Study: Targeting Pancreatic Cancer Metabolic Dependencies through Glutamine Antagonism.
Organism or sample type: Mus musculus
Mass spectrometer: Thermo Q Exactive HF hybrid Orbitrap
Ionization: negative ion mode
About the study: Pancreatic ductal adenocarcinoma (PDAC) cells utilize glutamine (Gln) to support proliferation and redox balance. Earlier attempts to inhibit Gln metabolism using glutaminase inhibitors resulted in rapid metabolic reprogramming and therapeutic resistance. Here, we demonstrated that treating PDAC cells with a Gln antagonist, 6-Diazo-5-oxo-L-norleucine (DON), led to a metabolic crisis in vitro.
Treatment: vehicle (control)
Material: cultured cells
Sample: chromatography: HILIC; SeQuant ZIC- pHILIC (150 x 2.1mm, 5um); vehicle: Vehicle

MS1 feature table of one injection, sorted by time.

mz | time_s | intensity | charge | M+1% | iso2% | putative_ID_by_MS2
266.9668 | 816 | 5.1e5 | 1 | 3 | - |
132.9857 | 816 | 5.0e5 | - | - | - |
314.9044 | 816 | 3.7e5 | - | - | - |
338.9877 | 817 | 5.7e5 | 1 | 8 | - |
133.0412 | 817 | 4.7e5 | - | - | - |
182.9960 | 817 | 3.9e5 | - | - | - |
96.9594 | 818 | 6.7e5 | - | - | - |
96.9858 | 818 | 5.1e5 | - | - | - |
216.9276 | 821 | 2.6e5 | - | - | - |
96.9510 | 822 | 4.4e5 | - | - | - |
535.0357 | 823 | 6.6e5 | 1 | 13 | 5 |
96.9514 | 825 | 3.6e5 | - | - | - |
565.0472 | 829 | 1.3e7 | 1 | 16 | 3 | Uridine diphosphate glucose, C15H24N2O17P2 [M-H]-
96.9510 | 831 | 3.1e5 | - | - | - |
96.9593 | 835 | 7.7e5 | - | - | - |
254.9129 | 840 | 2.1e6 | - | - | - |
236.9022 | 840 | 1.7e6 | - | - | - |
152.9852 | 841 | 5.2e5 | - | - | - |
362.0499 | 841 | 3.4e5 | 1 | 8 | - |
402.9945 | 843 | 3.7e6 | 1 | 6 | 1 |
96.9513 | 844 | 2.0e5 | - | - | - |
393.0104 | 845 | 6.9e6 | 1 | 6 | 1 |
96.9858 | 845 | 2.4e5 | - | - | - |
276.0063 | 848 | 3.2e5 | - | - | - |
271.9993 | 848 | 3.1e5 | 1 | 6 | 4 |
259.0221 | 852 | 8.2e6 | 1 | 5 | 1 |
356.9989 | 852 | 1.4e6 | 1 | 4 | 2 |
241.0113 | 852 | 4.9e5 | 1 | 5 | - |
96.9510 | 852 | 2.2e5 | - | - | - |
519.0504 | 853 | 3.3e5 | 1 | 13 | 3 |
416.9648 | 853 | 2.3e5 | 1 | 6 | - |
96.9859 | 854 | 2.0e5 | - | - | - |
425.0793 | 857 | 2.3e5 | 1 | 14 | 6 |
262.9625 | 862 | 3.9e5 | - | - | - |
314.8796 | 865 | 7.0e5 | - | - | - |
296.8686 | 866 | 2.2e5 | - | - | - |
96.9592 | 870 | 9.8e5 | - | - | - |
174.9460 | 871 | 1.8e6 | - | - | - |
234.9132 | 871 | 7.4e5 | - | - | - |
139.0059 | 873 | 3.9e5 | 1 | 2 | - |
252.9236 | 873 | 2.2e5 | - | - | - |
184.9849 | 874 | 5.4e6 | 1 | 2 | 1 |
306.9076 | 874 | 2.4e5 | - | - | - |
170.9960 | 875 | 3.6e5 | - | - | - |
226.9413 | 876 | 8.4e5 | - | - | - |
289.0673 | 884 | 4.2e5 | 1 | 7 | - |
128.0089 | 884 | 3.4e5 | - | - | - |
271.0569 | 885 | 4.7e5 | 1 | 6 | - |
74.9896 | 887 | 1.9e5 | - | - | - |
306.0763 | 888 | 1.3e6 | 1 | 6 | 2 |
125.8986 | 889 | 4.3e5 | - | - | - |
305.0685 | 890 | 9.6e5 | - | - | - |
611.1442 | 892 | 2.7e6 | 1 | 18 | 4 |
572.1454 | 892 | 2.1e5 | - | - | - |
114.9350 | 893 | 2.1e5 | - | - | - |
275.0880 | 897 | 2.7e5 | 1 | 7 | - |
261.0725 | 903 | 6.0e5 | 1 | 6 | - |
229.0460 | 904 | 4.7e5 | 1 | 4 | 1 |
247.0567 | 906 | 4.9e5 | 1 | 5 | - |
226.9413 | 907 | 7.7e5 | 1 | 2 | 1 |
156.9354 | 907 | 2.2e5 | - | - | - |
166.9741 | 908 | 3.6e6 | 1 | 1 | - |
148.9635 | 908 | 3.3e5 | - | - | - |
88.9869 | 909 | 1.5e6 | 1 | 1 | 1 |
244.9520 | 909 | 7.7e5 | - | - | - |
334.9569 | 909 | 5.1e5 | 1 | 4 | 1 |
288.9489 | 911 | 2.1e5 | - | - | - |
264.9421 | 916 | 1.4e6 | 1 | 1 | 2 |
176.9256 | 916 | 7.6e5 | - | - | - |
282.9521 | 916 | 2.3e5 | - | - | - |
370.9676 | 917 | 2.4e5 | 1 | 6 | - |
96.9417 | 920 | 1.5e6 | - | - | - |
96.9418 | 923 | 1.9e6 | - | - | - |
195.9258 | 923 | 2.3e5 | - | - | - |
216.9087 | 924 | 2.4e6 | - | - | - |
97.9580 | 924 | 5.1e5 | - | - | - |
96.9589 | 925 | 7.6e7 | 1 | 0 | 5 |
194.9266 | 925 | 2.6e7 | 1 | 0 | 9 |
79.9561 | 925 | 2.1e5 | - | - | - |
176.9159 | 925 | 2.0e5 | - | - | - |
336.8578 | 927 | 4.0e5 | - | - | - |
96.9415 | 928 | 2.0e6 | - | - | - |
194.9747 | 928 | 3.3e5 | - | - | - |
194.8765 | 929 | 4.0e5 | - | - | - |
96.9762 | 930 | 1.8e6 | - | - | - |
118.9407 | 933 | 3.1e5 | - | - | - |
174.9365 | 934 | 3.0e6 | - | - | - |
96.9762 | 934 | 9.7e5 | - | - | - |
173.0082 | 936 | 1.3e6 | 1 | 2 | - |
129.0181 | 936 | 8.4e5 | 1 | 2 | - |
85.0283 | 936 | 3.3e5 | - | - | - |
194.9356 | 937 | 2.0e5 | - | - | - |
252.9141 | 938 | 3.2e5 | - | - | - |
184.9849 | 946 | 4.4e5 | - | - | - |
139.0059 | 946 | 3.4e5 | - | - | - |
96.9683 | 948 | 2.3e6 | - | - | - |
170.9961 | 948 | 2.9e5 | - | - | - |
125.8987 | 948 | 2.9e5 | - | - | - |
254.9126 | 948 | 2.1e5 | - | - | - |
174.9461 | 949 | 1.3e6 | - | - | - |
176.9351 | 949 | 2.1e5 | - | - | - |
173.0083 | 960 | 4.0e5 | - | - | - |
294.9926 | 960 | 2.2e5 | - | - | - |
191.0190 | 961 | 1.9e7 | 1 | 7 | 1 |
111.0076 | 961 | 2.5e6 | 1 | 2 | - |
191.0664 | 964 | 3.9e5 | 1 | 7 | - |
190.9705 | 970 | 3.0e5 | 1 | 7 | - |
190.9721 | 974 | 2.6e5 | - | - | - |
306.0764 | 978 | 1.0e6 | 1 | 6 | - |
191.0675 | 982 | 2.4e5 | - | - | - |
154.9464 | 987 | 2.4e5 | - | - | - |
234.9133 | 995 | 7.5e5 | - | - | - |
114.9350 | 1000 | 2.1e5 | - | - | - |
386.0332 | 1004 | 1.5e6 | 1 | 5 | 4 |
252.9237 | 1004 | 2.7e5 | - | - | - |
338.9885 | 1006 | 9.0e5 | 1 | 3 | 1 |
96.9590 | 1006 | 8.9e5 | - | - | - |
139.0059 | 1008 | 3.2e5 | - | - | - |
579.0268 | 1009 | 2.3e6 | 1 | 11 | 3 |
328.0457 | 1036 | 2.6e5 | - | - | - |
114.9350 | 1073 | 1.9e5 | - | - | - |
194.9052 | 1100 | 1.2e6 | - | - | - |
116.9274 | 1101 | 1.4e6 | - | - | - |
114.9350 | 1103 | 1.9e5 | - | - | - |
128.0090 | 1130 | 2.0e6 | - | - | - |
114.9350 | 1130 | 2.0e5 | - | - | - |
145.0972 | 1158 | 1.2e6 | 1 | 2 | - |
153.1114 | 1159 | 8.3e5 | - | - | - |
114.9350 | 1168 | 2.0e5 | - | - | - |
112.9361 | 1176 | 6.5e5 | - | - | - |
114.9350 | 1180 | 2.1e5 | - | - | - |
114.9350 | 1199 | 1.9e5 | - | - | - |
173.1035 | 1216 | 1.4e6 | 1 | 2 | - |
138.0923 | 1216 | 2.7e5 | - | - | - |
131.0814 | 1218 | 3.3e5 | - | - | - |
183.1119 | 1220 | 1.6e6 | - | - | - |
94.9794 | 1335 | 4.4e6 | 1 | 0 | - |
154.9464 | 1336 | 1.4e6 | - | - | - |
172.9571 | 1337 | 3.1e6 | - | - | - |
232.9242 | 1340 | 3.7e5 | - | - | - |
76.9689 | 1350 | 9.8e5 | - | - | - |
173.9566 | 1351 | 2.7e5 | - | - | - |
94.9915 | 1356 | 2.0e5 | - | - | - |
94.9915 | 1362 | 2.1e5 | - | - | - |
94.9915 | 1387 | 2.3e5 | 1 | 3 | 5 |
95.9789 | 1411 | 2.3e5 | - | - | - |
166.0534 | 1446 | 1.5e6 | - | - | - |
94.9915 | 1466 | 3.0e5 | - | - | - |
107.9329 | 1469 | 3.3e5 | - | - | - |
105.9347 | 1470 | 8.3e5 | - | - | - |
162.9957 | 1480 | 2.2e6 | - | - | - |
122.9904 | 1480 | 8.2e5 | - | - | - |
121.9168 | 1480 | 4.4e5 | - | - | - |
487.6630 | 1480 | 2.4e5 | - | - | - |
78.0372 | 1482 | 4.5e5 | - | - | - |
78.0146 | 1482 | 4.5e5 | - | - | - |
78.0255 | 1482 | 2.7e5 | - | - | - |
228.8700 | 1484 | 1.7e6 | - | - | - |
122.9421 | 1484 | 8.3e5 | - | - | - |
121.9151 | 1484 | 6.1e5 | - | - | - |
188.8924 | 1484 | 5.6e5 | - | - | - |
295.4042 | 1484 | 5.4e5 | - | - | - |
121.9378 | 1484 | 4.8e5 | - | - | - |
78.0376 | 1484 | 3.2e5 | - | - | - |
78.0266 | 1484 | 3.1e5 | - | - | - |
100.9664 | 1484 | 2.5e5 | - | - | - |
791.7367 | 1484 | 2.3e5 | - | - | - |
82.9733 | 1484 | 2.1e5 | - | - | - |
440.8597 | 1486 | 2.8e7 | 1 | 3 | 2 |
506.8309 | 1486 | 1.2e7 | - | - | - |
206.9490 | 1486 | 5.2e6 | 1 | 2 | - |
202.9517 | 1486 | 3.2e6 | - | - | - |
312.9134 | 1486 | 3.2e6 | 1 | 3 | 2 |
162.9221 | 1486 | 2.6e6 | - | - | - |
453.8484 | 1486 | 1.9e6 | 1 | 7 | - |
401.3683 | 1486 | 1.8e6 | 1 | 6 | - |
480.8512 | 1486 | 1.4e6 | 1 | 5 | - |
334.7874 | 1486 | 9.6e5 | - | - | - |
665.7758 | 1486 | 9.3e5 | 1 | 18 | - |
400.7254 | 1486 | 9.1e5 | - | - | - |
294.8136 | 1486 | 6.9e5 | - | - | - |
268.8460 | 1486 | 6.4e5 | - | - | - |
121.8935 | 1486 | 5.8e5 | - | - | - |
387.8771 | 1486 | 5.4e5 | - | - | - |
930.6851 | 1486 | 5.0e5 | - | - | - |
78.0263 | 1486 | 5.0e5 | - | - | - |
78.0379 | 1486 | 5.0e5 | - | - | - |
354.8912 | 1486 | 4.5e5 | - | - | - |
78.0148 | 1486 | 4.1e5 | - | - | - |
348.0045 | 1486 | 3.6e5 | - | - | - |
335.3965 | 1486 | 3.2e5 | - | - | - |
347.7698 | 1486 | 3.0e5 | - | - | - |
508.8345 | 1486 | 2.7e5 | - | - | - |
315.4006 | 1486 | 2.3e5 | - | - | - |
124.9704 | 1486 | 2.2e5 | - | - | - |
78.0297 | 1486 | 1.9e5 | - | - | - |
400.8672 | 1488 | 7.9e7 | 1 | 4 | 1 |
162.9965 | 1488 | 3.1e6 | - | - | - |
314.8991 | 1488 | 2.5e6 | 1 | 6 | - |
228.9942 | 1488 | 2.1e6 | - | - | - |
